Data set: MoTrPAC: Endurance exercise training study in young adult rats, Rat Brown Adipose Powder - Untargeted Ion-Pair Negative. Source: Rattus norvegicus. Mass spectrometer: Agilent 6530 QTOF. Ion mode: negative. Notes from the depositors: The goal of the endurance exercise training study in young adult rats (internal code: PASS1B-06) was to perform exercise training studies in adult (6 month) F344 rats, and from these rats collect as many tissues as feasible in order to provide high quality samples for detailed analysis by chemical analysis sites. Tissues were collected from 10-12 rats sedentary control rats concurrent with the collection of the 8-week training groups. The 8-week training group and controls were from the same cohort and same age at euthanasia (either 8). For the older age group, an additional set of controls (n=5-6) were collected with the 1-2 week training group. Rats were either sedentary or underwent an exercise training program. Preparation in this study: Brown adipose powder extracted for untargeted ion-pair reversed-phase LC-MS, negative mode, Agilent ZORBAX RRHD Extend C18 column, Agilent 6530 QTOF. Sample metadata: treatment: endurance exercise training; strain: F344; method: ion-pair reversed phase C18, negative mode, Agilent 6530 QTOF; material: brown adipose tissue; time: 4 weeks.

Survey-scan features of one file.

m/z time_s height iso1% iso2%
982.958 843 1.9e4 - -
470.245 845 1.8e4 38 -
656.808 845 1.4e4 - -
741.783 847 1.4e4 - -
486.859 847 1.4e4 - -
401.884 847 1.2e4 - -
741.775 853 1.4e4 - -
501.278 854 2.3e4 29 -
656.806 854 1.4e4 - -
146.960 856 3.5e4 - -
911.722 856 1.2e4 - -
494.254 857 2.0e4 20 -
826.748 857 1.3e4 - -
656.799 859 1.5e4 - -
571.829 860 1.7e4 - -
486.855 860 1.5e4 - -
401.881 860 1.3e4 - -
265.137 864 9.3e4 16 6
529.331 864 1.3e4 24 -
982.952 865 1.8e4 - -
806.987 866 1.3e4 23 15
297.142 868 4.1e5 20 5
561.336 868 4.8e4 29 9
382.116 868 4.1e4 19 7
520.267 868 2.3e4 29 7
552.065 868 2.3e4 21 10
637.038 868 2.0e4 24 -
467.090 869 2.6e4 19 8
722.013 869 1.6e4 20 12
326.180 870 1.3e5 15 3
205.152 872 3.1e4 15 -
661.253 877 1.7e4 33 -
227.196 877 1.4e4 - -
496.275 878 3.9e4 24 8
279.155 878 2.1e4 - -
745.447 878 1.6e4 43 19
518.252 878 1.3e4 28 -
312.162 880 1.7e5 - -
651.056 880 2.0e4 26 13
397.136 880 1.7e4 - -
736.032 880 1.5e4 24 11
619.275 881 4.8e4 - -
311.162 882 9.3e5 20 5
575.362 882 1.0e5 32 10
396.139 882 8.3e4 20 7
481.112 882 3.5e4 - -
645.312 882 2.0e4 49 17
623.329 882 1.9e4 39 20
982.973 882 1.5e4 - -
595.276 882 1.5e4 - -
736.042 882 1.4e4 - -
566.087 883 2.8e4 - -
651.066 883 2.1e4 24 -
730.287 883 1.3e4 48 -
619.289 886 1.5e5 32 -
704.266 886 2.9e4 - -
522.303 887 3.0e4 28 -
595.289 888 4.9e4 - -
544.283 888 1.8e4 23 -
568.269 888 1.4e4 26 -
524.279 891 6.4e4 - -
609.256 891 1.4e4 - -
325.185 892 6.2e5 - -
500.279 892 8.1e4 28 6
605.321 892 6.2e4 - -
589.389 892 6.1e4 37 12
327.191 892 4.7e4 17 -
410.162 892 4.7e4 - -
602.346 892 2.6e4 32 -
386.237 892 2.1e4 20 -
495.139 892 2.1e4 - -
580.117 892 1.8e4 23 -
585.256 892 1.6e4 32 -
293.179 893 4.0e4 16 -
507.273 893 3.0e4 31 -
581.321 894 1.1e5 33 7
578.346 894 4.9e4 32 -
476.278 894 3.9e4 27 -
666.298 894 1.7e4 27 -
844.516 894 1.3e4 45 20
665.095 894 1.2e4 30 -
572.317 896 1.6e4 29 7
629.321 897 3.0e4 34 -
525.282 897 1.6e4 - -
626.347 897 1.4e4 38 -
411.165 897 1.2e4 - -
548.319 898 9.3e4 26 6
279.233 898 3.8e4 21 -
570.301 898 3.3e4 - -
811.514 898 1.8e4 51 16
500.278 899 6.7e4 29 -
482.349 899 1.4e4 31 -
597.305 899 1.3e4 - -
605.321 900 1.7e5 33 6
602.347 900 8.5e4 33 7
690.299 900 2.0e4 42 11
526.294 900 1.7e4 30 -
571.290 901 8.2e4 - -
718.417 901 3.4e4 39 10
476.278 902 6.0e4 25 5
